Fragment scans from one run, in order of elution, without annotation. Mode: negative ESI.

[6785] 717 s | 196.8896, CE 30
152.896 999

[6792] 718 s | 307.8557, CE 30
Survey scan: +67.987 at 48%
101.941 685
129.881 779
173.871 999
225.003 298

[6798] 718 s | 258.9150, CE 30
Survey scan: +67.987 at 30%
102.948 999

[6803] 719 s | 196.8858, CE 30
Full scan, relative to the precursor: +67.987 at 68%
152.894 999

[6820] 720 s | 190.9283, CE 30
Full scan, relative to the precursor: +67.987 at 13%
102.948 999

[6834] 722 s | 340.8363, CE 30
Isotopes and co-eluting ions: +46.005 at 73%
310.990 999

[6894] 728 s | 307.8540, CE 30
101.941 813
129.881 999

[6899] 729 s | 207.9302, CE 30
101.941 999

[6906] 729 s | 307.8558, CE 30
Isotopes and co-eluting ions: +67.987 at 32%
129.881 999
173.871 837

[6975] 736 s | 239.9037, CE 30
202.649 999

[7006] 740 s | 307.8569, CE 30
101.941 999

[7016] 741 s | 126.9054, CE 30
126.904 999

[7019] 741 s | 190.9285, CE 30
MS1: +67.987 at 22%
102.947 999

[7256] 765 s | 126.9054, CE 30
126.905 999

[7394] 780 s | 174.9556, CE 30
118.966 999

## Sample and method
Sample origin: Ipomoea batatas
MS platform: Shimadzu LCMS-9030
Method: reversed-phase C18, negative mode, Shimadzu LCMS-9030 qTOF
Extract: 80% methanol
Material: leaves
Strain: Bellevue
Sample: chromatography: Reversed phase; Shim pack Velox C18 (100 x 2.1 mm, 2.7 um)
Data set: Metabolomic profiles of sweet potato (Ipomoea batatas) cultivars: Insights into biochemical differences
